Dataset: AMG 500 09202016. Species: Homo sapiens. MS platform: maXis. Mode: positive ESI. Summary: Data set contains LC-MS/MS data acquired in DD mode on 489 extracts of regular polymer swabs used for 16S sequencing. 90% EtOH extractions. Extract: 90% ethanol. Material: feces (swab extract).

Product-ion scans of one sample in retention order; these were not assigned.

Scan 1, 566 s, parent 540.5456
peak_mz	82.0659	85.1009	95.0840	121.1059	136.1017	137.1346	147.1157	184.1770	240.2725	247.2498	252.2740	256.2690	264.2718	265.2756	266.2892	270.2859	271.2881	282.2842	283.2852	284.3023	288.2935	303.3156	385.9997	468.4359	502.5208	503.5083	504.5306	520.5251	521.5279	522.5356	522.7028	523.5380	524.5366	537.5200	538.4758	540.5483
I(rel)	5	3	9	3	4	3	4	4	3	8	28	9	67	9	18	54	5	12	4	23	11	5	4	5	8	8	6	21	6	100	5	44	9	4	3	45

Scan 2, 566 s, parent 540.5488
peak_mz	81.0710	83.0851	107.0868	123.1219	242.2095	242.2510	252.2719	253.2778	256.2701	264.2751	265.2817	266.2834	270.2885	271.2867	282.2903	284.3020	285.3006	288.3014	289.2943	294.2926	298.3191	299.2630	300.2650	302.3167	303.3189	361.3144	491.5104	504.5304	505.5240	520.5211	521.5311	522.5369	523.5407	524.5450	538.5333	540.5507
I(rel)	7	3	2	3	2	2	9	3	4	45	12	3	10	6	3	18	7	6	3	2	11	3	3	6	4	3	2	7	3	21	10	100	17	4	7	38

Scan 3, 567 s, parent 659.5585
peak_mz	81.0719	95.0923	105.0719	109.0993	135.1166	145.1045	192.9126	199.1716	201.1159	214.1688	227.1004	227.2063	228.2113	255.2391	256.2405	265.2497	274.1892	283.2717	284.2710	285.2755	286.2763	311.2750	313.2995	343.2139	356.2707	407.3772	416.3279	657.4044
I(rel)	2	5	3	3	3	2	2	2	2	3	3	100	25	92	18	2	3	85	21	5	3	3	2	3	2	3	2	4

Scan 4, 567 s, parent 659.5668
peak_mz	85.1040	109.1034	199.1751	227.2078	228.2124	255.2391	256.2439	283.2718	284.2773	311.3065
I(rel)	3	3	3	100	12	52	7	94	11	3

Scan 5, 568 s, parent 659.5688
peak_mz	81.0709	147.1350	199.1750	200.1777	227.2092	228.2100	255.2399	256.2463	283.2259	283.2738	284.2270	284.2773	285.2810	286.2949	309.2695	311.3039	355.2757	521.4871	656.5728
I(rel)	3	2	8	3	97	14	45	8	2	100	2	13	3	2	4	6	4	2	3

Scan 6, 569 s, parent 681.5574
peak_mz	83.0886	85.1022	105.0752	147.1222	183.1820	227.2098	255.2113	264.1880	264.2779	283.2812	292.2870	294.3242	296.2660	299.2717	309.2921	310.2921	394.4478	416.3376	426.3057	453.3418	454.3426	509.5330	511.5349	610.8845	618.8314	660.2139	661.6974	662.7365	671.7924	678.4396	678.6072	678.7290	679.4767	679.5765	679.6041	681.5574
I(rel)	1	1	1	1	1	10	1	1	2	1	1	1	1	1	8	1	1	1	1	1	1	1	1	1	1	1	1	1	1	1	1	1	1	1	1	100

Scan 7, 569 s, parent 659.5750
peak_mz	82.0757	87.0461	88.0749	138.0634	145.1094	147.0873	159.1221	165.0708	191.1532	199.1755	201.1658	211.1498	227.2103	228.2183	243.8002	247.1535	255.2444	256.2495	280.3330	283.2759	284.2742	309.2707	311.3125	321.2590	324.2864	337.2711	356.3150	359.1841	420.3728	440.3766	517.3060	590.6029	642.5100	655.6046	657.3421	657.4259
I(rel)	6	4	5	5	5	5	6	5	6	12	5	6	100	4	4	4	22	6	5	92	5	6	8	5	5	4	3	4	8	6	4	4	3	5	5	5

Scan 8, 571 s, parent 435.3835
peak_mz	98.9894	117.0008
I(rel)	100	11

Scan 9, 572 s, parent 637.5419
peak_mz	168.1511	177.1290	219.1899	227.2186	283.2837	285.2910	309.2891	310.2952	311.3121	312.3204	357.2851	359.3229	368.2198	383.3639	410.3203	477.4633	486.8532	515.5464	548.5454	550.4110	552.1668	581.5129	591.3913	605.5752	622.6006	631.7560	632.3229	633.5281	634.5102	634.5541	634.6667	635.5483	637.5432
I(rel)	1	2	1	4	1	1	1	1	2	1	2	2	1	1	2	1	1	1	1	1	1	1	1	1	1	1	1	1	1	1	1	2	100

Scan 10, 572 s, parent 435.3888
peak_mz	85.1054	98.9628	98.9894	100.9982	117.0014	168.0745	229.2344	282.2315	283.2521
I(rel)	3	4	100	3	24	3	3	2	3

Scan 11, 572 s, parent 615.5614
peak_mz	109.1070	123.1210	161.1435	170.1150	227.1676	227.2170	228.2160	239.2494	249.1987	255.2482	256.2500	266.1791	280.3293	283.1019	283.2445	283.2840	284.2892	285.2846	311.3217	357.2990	419.2555	423.3923	504.5465	552.5796	553.5723	577.3667	594.5799	594.6260	612.5013	613.3871	613.4521
I(rel)	3	4	3	5	4	78	4	2	4	52	10	3	6	3	4	100	22	4	10	3	2	2	3	7	2	2	4	3	3	11	2

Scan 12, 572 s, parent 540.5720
peak_mz	83.0915	87.0514	95.0920	97.1069	137.1397	142.1377	145.0917	181.2068	185.2017	189.1037	252.2853	256.2234	256.2795	264.2758	266.3090	270.2975	280.3318	281.3239	282.3022	284.3164	285.3158	299.3315	300.3331	302.3262	304.3362	492.5382	504.5450	520.5470	521.5134	522.5601	522.6329	523.5595	524.5774	538.4314	538.5569	540.5718
I(rel)	5	8	7	6	6	7	6	6	5	6	4	7	26	4	29	13	4	6	6	33	6	4	4	14	6	7	9	9	4	100	6	28	9	5	6	46

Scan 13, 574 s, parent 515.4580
peak_mz	89.0128	115.0309	143.0283	144.0306	145.0228	161.0399	179.0563	329.2477	512.5400
I(rel)	26	9	100	11	2	18	4	16	3

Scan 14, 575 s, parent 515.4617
peak_mz	89.0129	115.0303	143.0284	144.0317	145.0249	161.0401	163.1313	329.2448	331.2514
I(rel)	11	5	100	3	3	11	2	9	3

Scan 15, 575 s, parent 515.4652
peak_mz	89.0136	115.0334	143.0298	144.0319	145.0255	161.0417	162.0502	166.1108	329.2490	512.5688
I(rel)	13	11	100	6	6	10	3	2	15	2

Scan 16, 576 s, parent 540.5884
peak_mz	84.0963	109.1105	111.1272	114.0743	128.1548	135.1365	155.0807	178.9518	249.2839	254.3051	256.2915	257.2986	264.2947	266.3116	267.3083	268.3176	282.3005	283.2890	284.3230	302.3382	354.3007	417.4774	427.3565	504.5540	522.5760	522.6328	523.5738	524.5871	537.4495	538.4531	538.5926	540.5940
I(rel)	2	2	3	2	2	3	4	2	3	5	22	5	2	15	2	2	2	3	25	10	2	3	2	4	100	6	21	5	28	25	2	29

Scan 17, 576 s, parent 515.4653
peak_mz	84.0916	85.1101	89.0146	91.0084	97.1090	133.0429	143.0304	144.0313	161.0388	162.0461	163.0409	167.1054	179.0567	329.2451	457.4747	512.4795
I(rel)	3	3	17	3	2	3	100	2	7	3	3	3	7	20	3	3

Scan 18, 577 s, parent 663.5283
peak_mz	139.1094	147.1319	148.1122	227.2229	238.7944	251.0746	281.3307	307.1465	321.3056	327.1144	328.1140	342.3230	358.3418	383.1818	384.1861	438.2906	439.2487	440.2507	441.2622	441.2936	493.3636	495.3222	496.3243	497.3228	551.3376	551.3846	552.3903	603.5356	607.4576	607.9883	608.4632	609.4480	609.4976	660.4225	660.5330	663.5261
I(rel)	3	14	3	4	3	16	4	5	4	56	19	3	5	39	18	4	74	40	6	4	3	70	26	6	4	32	12	4	100	3	20	7	3	5	3	89

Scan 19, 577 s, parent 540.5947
peak_mz	81.0777	83.0989	85.1107	86.1126	95.0970	97.1094	151.1613	184.2258	203.0172	204.2002	239.2823	240.2943	254.3111	256.2912	266.3147	267.3156	282.3124	283.3111	284.2762	284.3235	285.1160	285.3295	302.3314	303.3408	492.5677	498.4811	504.5839	505.4944	520.5729	522.5212	522.5807	523.5867	537.4554	538.4684	538.5820	540.5902
I(rel)	6	4	7	3	3	3	2	3	2	4	4	4	8	28	24	2	4	6	3	59	3	16	16	3	3	4	5	2	3	4	100	37	22	6	4	41

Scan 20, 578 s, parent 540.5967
peak_mz	81.0790	95.0949	97.1054	102.1025	109.1117	142.0390	206.0945	212.2607	217.0055	240.2957	254.3143	256.2943	257.2960	266.3104	267.3217	280.2884	283.2891	284.3278	285.3304	302.3397	303.3447	330.3736	504.5662	505.5791	522.5827	523.5839	524.5308	524.5863	526.3712	536.0972	537.4461	537.6412	538.4709	540.5941
I(rel)	7	3	3	2	4	2	2	2	3	3	3	21	7	6	4	2	2	23	7	8	6	4	4	4	100	14	2	4	2	2	7	2	3	26

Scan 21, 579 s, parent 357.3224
peak_mz	93.0804	95.0934	108.1050	109.1170	118.0955	119.1005	121.1134	133.1145	135.1340	147.1257	172.1384	193.1415	195.1586	207.1700	211.1762	229.1758	247.1986	248.1999	249.2134	261.2211	262.2137	321.3061	337.2792	357.3219
I(rel)	26	14	10	29	17	18	15	11	40	10	14	10	10	11	21	14	21	16	4	25	10	13	5	100

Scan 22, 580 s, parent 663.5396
peak_mz	79.0646	147.1382	151.1321	163.1176	233.0639	251.0799	252.0740	283.3004	292.1017	297.2999	300.2546	307.1425	327.1216	328.1234	363.2191	383.1418	383.1902	384.1897	387.3859	437.2372	439.2581	440.2630	441.2654	443.1190	495.3295	496.2863	496.3291	497.3368	518.6950	547.5552	551.4000	552.4006	606.8742	607.4711	608.4707	663.5400
I(rel)	3	5	2	2	7	11	2	2	2	3	3	10	41	17	4	2	65	13	3	4	100	18	8	2	88	3	22	6	2	2	21	6	2	44	10	60

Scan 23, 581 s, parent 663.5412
peak_mz	109.1192	117.0843	135.1302	147.1357	148.1389	233.0684	251.0537	251.0827	252.0821	307.1418	327.1201	328.1356	364.2187	383.1941	383.4203	439.2631	439.3159	440.2654	441.2699	495.1948	495.3251	496.2959	496.3372	496.4237	497.3242	497.3536	519.4841	551.3988	552.4075	553.4076	604.4962	607.4704	608.4736	609.4950	659.5831	663.5441
I(rel)	6	3	4	17	3	3	5	14	9	6	43	4	3	43	5	64	6	23	11	5	55	3	22	5	3	4	4	30	15	4	5	72	22	7	6	100

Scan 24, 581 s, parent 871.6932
peak_mz	248.1733	374.2380	392.2440	404.2663	417.2488	419.2812	431.2526	432.2488	432.3000	445.2646	446.2780	447.2758	447.2937	448.2808	459.2717	460.2876	461.2994	462.2937	463.3306	473.2623	474.3042	477.2896	477.3162	490.2729	492.3164	505.2917	505.3351	520.3120	533.3279	534.3261	565.3559	592.3527	593.3516	594.3636	595.3621	871.6931
I(rel)	2	3	2	2	4	2	3	2	2	4	5	4	4	5	4	13	15	3	2	3	2	3	2	3	3	5	5	3	34	12	3	20	44	20	4	100

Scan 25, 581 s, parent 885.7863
peak_mz	137.1523	227.2320	228.2356	229.2348	255.2656	256.2750	309.3201	310.3247	311.3345	312.3503	601.4940	607.3270	629.4818	738.5946	797.7285	811.7324	813.2083	857.6204	864.7786	871.3918	872.7690	881.8080	882.8525	883.7809	885.7878
I(rel)	1	3	1	2	2	2	3	1	4	4	1	2	1	1	1	1	1	1	1	1	1	3	1	2	100

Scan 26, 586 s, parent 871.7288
peak_mz	420.2993	431.2579	432.2638	433.2822	433.3093	434.3256	443.2610	445.2792	446.2910	447.2991	459.3063	460.3054	461.3133	462.3094	476.3411	477.3037	491.2908	505.3082	506.3571	517.3120	518.3200	519.3373	533.2885	533.3492	534.3025	534.3511	535.3536	592.3763	593.3792	594.3884	595.3864	596.4001	867.8057	868.8126	869.8081	871.7271
I(rel)	4	6	8	7	5	4	4	8	7	12	9	26	18	5	6	3	3	15	3	4	4	6	4	60	4	20	5	34	98	32	10	3	41	29	8	100

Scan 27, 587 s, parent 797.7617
peak_mz	227.2406	228.2562	255.2790	311.3460	513.4371	763.1724	788.0619	793.5001	793.8023	793.8823	794.8082	795.7970	797.7589
I(rel)	1	1	1	1	1	1	1	1	3	1	3	1	100

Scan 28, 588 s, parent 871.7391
peak_mz	263.7298	392.2907	417.2810	419.2949	430.2601	431.2717	432.2812	433.3193	434.3225	445.2759	446.2883	447.3172	448.3051	455.6788	459.3040	460.3110	461.3182	462.3199	473.3242	474.3295	491.3337	501.3288	505.3227	506.3336	519.3369	533.3575	534.3564	535.3566	546.7967	592.3858	593.3881	594.3969	595.3850	595.4349	867.8233	871.7435
I(rel)	8	7	8	9	6	13	13	10	10	16	7	10	6	5	13	23	20	19	9	8	7	5	12	13	10	67	40	11	7	26	100	52	7	6	11	96

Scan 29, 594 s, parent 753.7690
peak_mz	108.1120	117.1166	146.1292	151.1100	165.2056	176.1849	227.2470	240.2067	243.2358	299.3455	311.3794	347.3677	363.4189	497.4565	498.4650	512.8982	554.5558	658.0927	693.6035	715.2614	751.6749	751.7802	751.8440	753.7697
I(rel)	2	2	2	2	2	2	1	2	3	1	2	2	2	1	2	1	2	2	1	1	1	4	3	100

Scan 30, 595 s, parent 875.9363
peak_mz	283.3336	284.3375	311.3718	312.3767	313.3808
I(rel)	100	22	85	16	2

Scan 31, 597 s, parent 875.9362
peak_mz	283.3329	284.3358	311.3717	312.3756	313.3806
I(rel)	100	17	95	22	3

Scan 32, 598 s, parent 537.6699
peak_mz	109.1161	121.1299	133.1339	145.1371	172.1622	185.1760	244.2693	282.3502	283.3535	310.3864	535.4999	535.6093	537.6717
I(rel)	2	3	2	2	3	2	3	100	21	4	3	2	32

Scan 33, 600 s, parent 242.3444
peak_mz	88.9121	105.5394	226.2520	242.3448
I(rel)	5	3	4	100

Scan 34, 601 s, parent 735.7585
peak_mz	186.1674	227.2560	228.2627	255.3005	283.3349	311.3733	732.8174	733.6979	733.8179	735.7581
I(rel)	1	2	1	1	1	1	9	1	5	100

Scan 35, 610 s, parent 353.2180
peak_mz	88.0745	117.9754	123.1128	124.0866	136.1098	137.9605	148.0884	149.0842	157.9996	176.9957	194.8784	207.8816	216.9962	218.8703	218.9004	226.8916	230.1384	230.9409	231.1458	245.8512	252.8825	265.3285	288.8512	295.1615	302.7641	308.1674	313.1683	319.7593	321.8128	324.9172	325.1541	329.1564	335.1503	338.8384	342.8300	350.7769
I(rel)	8	10	14	31	8	14	48	12	20	15	9	9	15	10	10	17	100	13	61	8	9	12	13	14	15	8	14	11	9	12	8	9	13	10	8	14

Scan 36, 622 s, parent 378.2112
peak_mz	85.0269	133.9689	155.0207	157.9927	162.9729	164.9987	165.0348	172.9872	179.0256	190.8732	195.0689	207.8917	226.8935	232.9250	240.9090	242.8649	246.8320	276.8763	278.8686	280.0881	284.9198	306.8713	314.8545	327.1010	330.8246	333.1710	334.1674	335.1672	336.1627	336.7997	337.1763	340.8354	353.0872	353.1808	355.1914	356.1914
I(rel)	8	13	8	8	9	11	12	8	14	16	8	8	8	8	11	8	9	9	9	9	8	9	10	8	15	17	14	59	21	11	19	8	9	32	100	34

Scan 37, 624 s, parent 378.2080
peak_mz	109.0971	139.9860	140.9994	151.0206	153.0017	163.0425	166.0037	170.9908	183.0573	186.0185	219.1718	225.0589	226.8989	257.8923	274.9263	283.1003	293.8365	308.9570	309.0692	314.1486	315.1661	331.2094	333.1446	334.1553	335.1627	336.1810	336.8793	337.1181	337.1820	348.8206	352.1607	353.1787	353.3267	354.1718	355.1871	356.1896
I(rel)	10	9	10	12	14	12	9	9	9	11	12	9	18	8	9	12	9	12	10	9	11	14	9	21	59	10	10	9	18	11	9	61	10	11	100	28

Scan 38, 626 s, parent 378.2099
peak_mz	126.9738	129.9736	130.9633	137.9736	145.9723	146.9799	156.9967	162.8783	165.0364	175.0041	175.9034	177.0385	184.9375	184.9918	187.0264	188.0166	190.9994	212.9164	219.0430	228.2046	314.8549	315.8595	316.9544	320.9158	325.7529	332.8266	333.1686	335.1710	336.1738	337.1812	341.0785	351.1855	353.1794	354.1802	355.1934	356.1837
I(rel)	8	7	5	5	5	8	5	5	11	6	5	5	8	7	6	11	7	5	6	8	11	9	5	5	5	6	10	35	7	10	6	8	19	12	100	6

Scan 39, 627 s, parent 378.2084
peak_mz	116.9667	128.9993	146.9910	165.0001	165.0388	168.9217	180.1893	184.9918	188.9906	189.0167	198.0371	199.0312	202.0444	208.9157	238.0522	239.0692	250.9389	276.8875	304.8665	308.8454	311.1282	313.1584	321.3564	331.2209	332.8676	335.1117	335.1639	336.1664	337.1837	350.3221	351.1495	353.1761	355.1932	355.8773	356.1925	375.2173
I(rel)	7	7	7	11	12	7	7	7	14	7	10	8	7	9	8	8	9	7	8	9	9	10	9	12	14	7	69	8	23	10	9	23	100	14	23	9

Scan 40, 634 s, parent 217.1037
peak_mz	85.1011	113.9609	131.9784	135.9456	151.9367	151.9736	175.9722	191.9626	196.9018	217.1049
I(rel)	10	6	29	12	7	8	10	14	10	100
